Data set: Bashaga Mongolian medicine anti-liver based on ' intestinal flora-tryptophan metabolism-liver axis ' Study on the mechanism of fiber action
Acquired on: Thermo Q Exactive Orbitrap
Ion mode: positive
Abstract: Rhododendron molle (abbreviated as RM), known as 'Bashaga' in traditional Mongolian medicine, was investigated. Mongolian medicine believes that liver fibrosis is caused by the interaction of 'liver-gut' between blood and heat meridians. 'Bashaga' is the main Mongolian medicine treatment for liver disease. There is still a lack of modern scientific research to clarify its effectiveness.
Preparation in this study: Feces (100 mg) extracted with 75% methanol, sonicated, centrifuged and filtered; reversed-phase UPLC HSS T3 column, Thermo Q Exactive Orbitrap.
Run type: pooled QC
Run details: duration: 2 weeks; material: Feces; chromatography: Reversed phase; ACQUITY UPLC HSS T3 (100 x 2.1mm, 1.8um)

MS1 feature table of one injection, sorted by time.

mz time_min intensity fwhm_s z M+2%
131.9301 0.07 9.7e5 23 - -
176.9596 0.11 9.4e5 56 - -
199.9756 0.11 5.7e5 56 - -
159.9623 0.36 1.8e5 20 - -
125.9866 0.43 5.5e5 11 - -
178.9909 0.47 5.2e5 58 - -
139.9824 0.58 4.9e5 35 - -
139.9635 0.90 1.9e6 15 - -
155.9749 0.90 1.0e6 58 - -
131.9301 0.90 7.7e5 33 - -
141.9532 0.90 2.3e5 26 - -
112.1126 0.97 1.1e6 15 - -
214.9126 0.97 5.7e5 10 - -
251.9516 0.97 5.4e5 10 - -
204.9284 0.97 5.3e5 10 - -
230.8901 0.97 5.2e5 15 - -
249.9258 0.97 5.0e5 12 - -
272.9029 0.97 4.6e5 13 - -
230.9279 0.97 4.3e5 12 - -
260.9875 0.97 3.7e5 10 - -
128.0132 1.01 1.1e6 10 - -
129.0165 1.01 1.1e6 10 - -
262.0069 1.01 1.1e6 6 - -
221.9310 1.01 1.1e6 12 - -
111.0063 1.01 9.7e5 10 - -
204.9684 1.01 7.7e5 6 - -
129.9794 1.01 6.7e5 10 - -
156.0507 1.01 6.3e5 10 - -
300.8978 1.01 4.9e5 10 - -
160.0458 1.01 3.0e5 8 - -
237.9717 1.01 3.0e5 10 - -
141.9551 1.01 2.7e5 15 - -
146.9968 1.01 2.4e5 8 - -
240.9532 1.04 2.4e6 10 1 37
416.9168 1.04 2.3e6 8 - -
302.9363 1.04 2.3e6 8 1 -
142.0352 1.04 2.1e6 10 - -
372.9443 1.04 2.1e6 8 - -
330.9313 1.04 2.1e6 8 - -
284.9257 1.04 2.1e6 8 - -
468.9146 1.04 1.9e6 8 - -
270.9454 1.04 1.8e6 8 - -
258.9639 1.04 1.7e6 10 - -
269.9489 1.04 1.7e6 8 - -
398.9063 1.04 1.6e6 8 - -
263.0101 1.04 1.6e6 10 - -
258.9899 1.04 1.5e6 12 - -
174.0251 1.04 1.5e6 10 - -
235.9739 1.04 1.5e6 10 - -
348.9416 1.04 1.5e6 8 - -
382.9282 1.04 1.4e6 8 - -
289.9570 1.04 1.4e6 8 - -
470.9125 1.04 1.4e6 8 - -
469.9152 1.04 1.3e6 8 - -
374.9414 1.04 1.3e6 8 - -
214.9179 1.04 1.3e6 8 - -
162.9940 1.04 1.2e6 8 - -
120.9812 1.04 1.2e6 8 - -
260.0104 1.04 1.1e6 10 - -
167.0131 1.04 1.1e6 8 - -
244.9472 1.04 1.1e6 12 - -
373.9454 1.04 1.0e6 8 - -
418.9144 1.04 9.9e5 8 - -
423.9553 1.04 9.8e5 8 - -
232.9284 1.04 9.7e5 8 - -
214.0050 1.04 9.1e5 10 - -
484.8922 1.04 9.0e5 8 - -
318.9086 1.04 8.1e5 12 - -
332.9639 1.04 7.7e5 8 - -
314.9536 1.04 7.0e5 8 - -
246.9788 1.04 6.9e5 15 - -
124.0248 1.04 6.6e5 8 - -
260.9613 1.04 6.2e5 8 - -
385.8756 1.04 5.4e5 8 - -
346.9088 1.04 5.0e5 8 - -
188.9559 1.04 4.7e5 8 - -
317.9007 1.04 3.4e5 15 - -
149.9531 1.04 2.8e5 10 - -
143.0487 1.04 2.5e5 10 - -
165.0512 1.04 2.4e5 8 - -
272.9425 1.04 2.3e5 15 - -
170.0414 1.04 2.0e5 10 - -
290.9141 1.04 1.5e5 17 - -
131.1294 1.07 2.3e6 6 - -
301.0735 1.07 9.6e5 8 - -
248.9008 1.07 9.3e5 15 - -
161.1287 1.07 9.0e5 8 - -
133.0974 1.07 6.5e5 11 - -
215.1507 1.07 5.9e5 8 - -
204.1346 1.07 4.0e5 8 - -
124.0873 1.07 3.1e5 8 - -
168.0771 1.11 1.8e6 13 - -
317.1154 1.11 1.0e6 8 - -
213.0986 1.11 2.0e5 8 - -
171.1495 1.14 2.4e6 15 1 -
239.1505 1.14 1.3e6 13 - -
156.1499 1.14 8.7e5 8 - -
227.1158 1.14 8.3e5 6 - -
290.2078 1.14 4.9e5 15 - -
182.0928 1.18 1.7e6 11 - -
309.1659 1.18 1.5e6 15 1 -
139.9149 1.18 1.5e6 8 - -
110.0718 1.18 6.8e5 13 - -
284.1367 1.18 5.4e5 8 - -
167.1183 1.18 3.9e5 8 - -
301.1413 1.18 2.5e5 8 - -
106.0505 1.22 2.2e6 10 - -
392.1667 1.22 7.8e5 10 - -
194.1391 1.22 7.1e5 8 - -
272.1972 1.22 6.0e5 10 - -
288.1193 1.22 3.8e5 13 - -
176.9723 1.22 1.9e5 8 - -
269.1611 1.25 2.4e6 10 1 -
273.1448 1.25 1.9e6 10 1 -
262.0496 1.25 1.7e6 10 - -
304.1507 1.25 1.6e6 13 - -
291.1553 1.25 1.4e6 13 - -
134.0451 1.25 1.1e6 10 - -
131.9302 1.25 1.1e6 8 - -
149.9406 1.25 1.0e6 8 - -
255.1454 1.25 9.5e5 13 - -
319.1508 1.25 6.6e5 8 - -
286.1763 1.25 6.6e5 13 - -
349.1610 1.25 6.4e5 8 - -
240.0983 1.25 4.6e5 10 - -
158.0927 1.25 4.5e5 25 - -
170.0928 1.25 4.3e5 15 - -
224.1131 1.29 2.4e6 8 - -
200.0445 1.29 2.2e6 8 - -
192.0556 1.29 2.0e6 8 - -
193.1187 1.29 2.0e6 8 - -
132.0658 1.29 2.0e6 10 - -
258.1100 1.29 1.7e6 10 - -
200.1761 1.29 1.7e6 8 - -
249.1270 1.29 1.6e6 8 - -
305.1249 1.29 1.5e6 8 - -
260.1972 1.29 1.5e6 10 - -
192.1233 1.29 1.4e6 10 - -
272.9637 1.29 1.2e6 8 - -
303.1554 1.29 1.2e6 10 - -
194.1027 1.29 1.2e6 10 - -
185.1401 1.29 1.1e6 6 - -
239.1393 1.29 1.1e6 6 - -
333.1659 1.29 1.1e6 10 - -
302.1350 1.29 1.1e6 10 - -
196.1085 1.29 1.0e6 10 - -
247.1656 1.29 9.5e5 8 - -
234.1088 1.29 9.1e5 10 - -
321.1297 1.29 8.9e5 10 - -
203.1394 1.29 8.8e5 10 - -
214.1189 1.29 8.7e5 8 - -
230.1867 1.29 7.9e5 8 - -
219.1342 1.29 7.5e5 13 - -
229.1549 1.29 7.3e5 10 - -
272.1243 1.29 7.0e5 13 - -
262.1401 1.29 6.9e5 10 - -
303.1775 1.29 6.5e5 6 - -
217.1550 1.29 6.4e5 8 - -
220.9746 1.29 6.4e5 8 - -
293.1709 1.29 6.4e5 10 - -
289.1872 1.29 6.4e5 8 - -
215.9719 1.29 6.2e5 8 - -
261.1449 1.29 6.2e5 14 - -
276.1672 1.29 5.8e5 8 - -
167.0818 1.29 5.5e5 14 - -
210.0434 1.29 5.5e5 8 - -
239.1142 1.29 5.2e5 16 - -
244.1296 1.29 5.1e5 10 - -
229.1186 1.29 4.8e5 25 - -
136.0971 1.29 4.7e5 8 - -
296.1344 1.29 4.5e5 12 - -
269.1248 1.29 4.2e5 6 - -
166.1076 1.29 3.6e5 8 - -
199.1082 1.29 3.4e5 13 - -
263.0877 1.29 3.2e5 8 - -
275.1241 1.29 3.1e5 23 - -
242.1866 1.29 2.9e5 8 - -
285.1560 1.29 2.3e5 8 - -
134.0815 1.32 2.1e6 10 - -
113.0715 1.32 2.0e6 8 - -
166.0536 1.32 2.0e6 8 - -
208.1183 1.32 2.0e6 12 - -
180.0870 1.32 2.0e6 12 - -
199.0254 1.32 1.8e6 8 - -
290.0762 1.32 1.8e6 8 - -
288.2284 1.32 1.7e6 10 - -
330.1187 1.32 1.4e6 6 - -
233.9825 1.32 1.3e6 12 - -
415.0539 1.32 1.2e6 8 - -
275.1604 1.32 1.2e6 10 - -
204.0977 1.32 1.0e6 12 - -
233.0635 1.32 9.7e5 8 - -
236.1132 1.32 9.2e5 16 - -
316.1032 1.32 9.2e5 8 - -
273.0820 1.32 7.9e5 10 - -
275.9932 1.32 7.6e5 21 - -
253.0008 1.32 7.4e5 10 - -
328.1870 1.32 7.1e5 8 - -
252.1081 1.32 7.1e5 14 - -
286.1400 1.32 7.1e5 15 - -
363.1767 1.32 6.7e5 8 - -
238.1288 1.32 6.6e5 10 - -
298.0970 1.32 6.5e5 8 - -
308.1343 1.32 6.5e5 12 - -
233.1498 1.32 5.5e5 16 - -
230.1026 1.32 5.3e5 19 - -
326.1451 1.32 5.1e5 10 - -
130.0615 1.32 5.0e5 13 - -
259.1292 1.32 5.0e5 21 - -
207.0980 1.32 4.8e5 10 - -
279.0005 1.32 4.6e5 10 - -
262.9852 1.32 4.5e5 10 - -
290.0093 1.32 4.4e5 8 - -
259.1656 1.32 4.3e5 8 - -
332.1454 1.32 3.8e5 8 - -
263.1604 1.32 3.6e5 14 - -
197.9615 1.32 3.6e5 8 - -
333.1771 1.32 3.3e5 8 - -
257.1247 1.32 3.1e5 17 - -
323.1450 1.32 2.9e5 16 - -
271.0929 1.32 2.8e5 12 - -
421.0199 1.35 2.4e6 8 - -
146.0814 1.35 2.0e6 17 - -
185.0392 1.35 1.9e6 8 - -
325.0221 1.35 1.8e6 8 - -
355.0326 1.35 1.7e6 10 - -
215.1030 1.35 1.7e6 10 - -
218.1027 1.35 1.5e6 14 - -
132.9586 1.35 1.5e6 14 - -
104.0712 1.35 1.4e6 14 - -
204.9798 1.35 1.4e6 12 - -
385.0434 1.35 1.2e6 8 - -
335.0951 1.35 1.2e6 10 - -
220.0819 1.35 1.2e6 12 - -
177.0873 1.35 1.2e6 10 - -
206.1390 1.35 1.2e6 10 - -
177.0504 1.35 1.2e6 8 - -
219.0352 1.35 1.1e6 10 - -
358.1613 1.35 1.0e6 8 - -
236.1495 1.35 9.5e5 8 - -
158.0815 1.35 8.9e5 14 - -
243.1455 1.35 8.3e5 10 - -
290.0873 1.35 7.8e5 8 - -
144.9586 1.35 7.6e5 14 - -
213.1237 1.35 7.6e5 14 - -
307.0113 1.35 7.5e5 14 - -
307.1504 1.35 7.5e5 16 - -
234.0975 1.35 7.3e5 16 - -
282.1188 1.35 5.8e5 12 - -
245.0771 1.35 5.8e5 8 - -
312.1293 1.35 5.6e5 8 - -
154.9668 1.35 5.4e5 27 - -
167.9746 1.35 4.9e5 14 - -
171.1131 1.35 4.7e5 14 - -
264.1083 1.35 4.3e5 16 - -
129.0550 1.35 4.3e5 19 - -
543.1331 1.35 4.3e5 19 - -
314.1349 1.35 4.2e5 14 - -
276.1920 1.35 4.0e5 10 - -
402.1622 1.35 3.7e5 12 - -
278.1238 1.35 3.7e5 19 - -
139.0392 1.35 3.6e5 14 - -
185.9613 1.35 3.6e5 14 - -
307.1145 1.35 3.6e5 19 - -
173.9615 1.35 3.2e5 8 - -
174.0765 1.39 2.3e6 12 - -
173.0424 1.39 2.3e6 12 - -
433.0200 1.39 2.0e6 8 - -
162.0764 1.39 1.7e6 14 - -
178.0201 1.39 1.6e6 8 - -
115.0395 1.39 1.5e6 16 - -
277.0009 1.39 1.4e6 14 - -
222.9901 1.39 1.3e6 14 - -
432.1716 1.39 1.3e6 21 - -
250.1289 1.39 1.2e6 19 - -
216.1234 1.39 1.2e6 14 - -
281.0708 1.39 1.0e6 8 - -
258.0768 1.39 9.7e5 10 - -
490.1772 1.39 9.4e5 8 - -
248.1243 1.39 9.3e5 8 - -
234.1339 1.39 9.0e5 19 - -
133.0499 1.39 8.9e5 12 - -
133.0598 1.39 8.1e5 12 - -
170.0339 1.39 6.9e5 8 - -
252.9853 1.39 6.3e5 14 - -
462.1825 1.39 5.7e5 12 - -
203.9720 1.39 5.0e5 10 - -
192.0870 1.39 5.0e5 12 - -
258.0977 1.39 4.9e5 12 - -
150.0764 1.39 4.9e5 14 - -
189.0873 1.39 4.8e5 16 - -
129.0662 1.39 4.0e5 12 - -
102.0920 1.39 3.8e5 10 - -
248.9898 1.39 3.8e5 15 - -
229.0710 1.39 3.7e5 15 - -
379.0324 1.39 3.3e5 17 - -
247.1290 1.39 2.7e5 23 - -
256.1295 1.39 2.7e5 19 - -
160.9535 1.39 2.6e5 10 - -
266.0655 1.42 2.2e6 8 - -
292.1030 1.42 2.1e6 8 - -
739.1588 1.42 1.7e6 8 - -
266.1237 1.42 1.6e6 12 - -
342.1399 1.42 1.6e6 12 - -
362.0973 1.42 1.6e6 6 - -
280.0519 1.42 1.4e6 17 - -
221.1135 1.42 1.4e6 6 - -
337.0220 1.42 1.3e6 17 - -
396.0353 1.42 1.3e6 10 - -
203.1029 1.42 1.1e6 14 - -
456.0566 1.42 1.1e6 6 - -
265.0464 1.42 1.1e6 12 - -
206.9954 1.42 1.1e6 8 - -
198.9692 1.42 8.3e5 16 - -
220.1182 1.42 8.3e5 21 - -
262.1037 1.42 7.9e5 12 - -
248.1132 1.42 7.6e5 19 - -
547.0959 1.42 7.3e5 8 - -
235.0928 1.42 6.9e5 10 - -
216.9798 1.42 6.4e5 16 - -
275.0524 1.42 5.6e5 10 - -
367.0327 1.42 5.3e5 14 - -
258.0063 1.42 4.7e5 17 - -
325.1609 1.42 4.4e5 8 - -
271.0466 1.42 4.4e5 19 - -
289.0009 1.42 3.5e5 8 - -
161.0923 1.46 1.9e6 12 - -
397.0433 1.46 1.8e6 15 - -
188.0921 1.46 1.4e6 23 - -
487.1662 1.46 1.1e6 8 - -
618.1326 1.46 9.3e5 8 - -
205.0823 1.46 9.1e5 12 - -
303.1665 1.46 8.3e5 13 - -
361.0780 1.46 8.0e5 15 - -
322.0224 1.46 7.6e5 13 - -
109.0289 1.46 7.4e5 16 - -
289.0920 1.46 6.6e5 10 - -
172.0719 1.46 6.6e5 8 - -
215.9956 1.46 6.4e5 17 - -
232.9746 1.46 6.2e5 17 - -
317.0917 1.46 6.2e5 10 - -
200.0920 1.46 5.4e5 13 - -
218.1138 1.46 5.3e5 19 - -
276.0168 1.46 5.2e5 25 - -
241.1297 1.46 5.1e5 10 - -
406.1326 1.46 4.7e5 17 - -
324.1297 1.46 4.4e5 21 - -
340.0729 1.46 4.1e5 8 - -
411.0986 1.46 4.0e5 13 - -
317.1459 1.46 3.9e5 17 - -
113.0003 1.46 3.8e5 16 - -
228.0981 1.46 3.8e5 29 - -
259.0817 1.46 3.6e5 15 - -
113.0239 1.46 3.5e5 71 - -
232.0930 1.46 3.4e5 10 - -
256.0820 1.46 3.3e5 17 - -
239.9956 1.46 2.7e5 13 - -
190.1076 1.49 2.4e6 19 - -
219.0978 1.49 2.4e6 10 - -
245.1135 1.49 2.4e6 10 - -
255.1342 1.49 2.0e6 10 - -
154.0500 1.49 1.8e6 11 - -
303.1190 1.49 1.7e6 13 - -
149.1306 1.49 1.6e6 11 - -
157.0610 1.49 1.4e6 13 - -
208.1546 1.49 1.4e6 15 - -
249.1083 1.49 1.3e6 8 - -
330.1398 1.49 1.3e6 19 - -
101.0603 1.49 1.3e6 11 - -
337.1068 1.49 1.2e6 8 - -
301.1510 1.49 1.2e6 10 - -
384.1505 1.49 1.2e6 8 - -
233.1135 1.49 1.2e6 13 - -
295.1027 1.49 1.2e6 19 - -
171.0767 1.49 1.1e6 13 - -
269.1134 1.49 1.1e6 8 - -
229.1298 1.49 1.1e6 10 - -
366.1401 1.49 1.1e6 10 - -
355.0782 1.49 1.1e6 10 - -
253.1296 1.49 1.1e6 10 - -
522.2036 1.49 1.1e6 13 - -
259.1403 1.49 1.0e6 10 - -
182.0563 1.49 9.7e5 8 - -
387.1767 1.49 9.2e5 8 - -
232.1182 1.49 9.1e5 15 - -
320.1456 1.49 9.1e5 8 - -
230.1139 1.49 8.9e5 13 - -
285.1448 1.49 8.6e5 11 - -
187.1081 1.49 8.1e5 17 - -
216.0982 1.49 8.0e5 13 - -
143.0818 1.49 7.9e5 10 - -
170.0814 1.49 7.6e5 8 - -
201.0873 1.49 7.3e5 13 - -
300.1294 1.49 7.2e5 19 - -
231.0979 1.49 7.1e5 17 - -
305.1347 1.49 7.0e5 8 - -
191.1030 1.49 6.8e5 17 - -
131.0454 1.49 6.8e5 8 - -
197.0559 1.49 6.6e5 8 - -
196.0720 1.49 6.4e5 6 - -
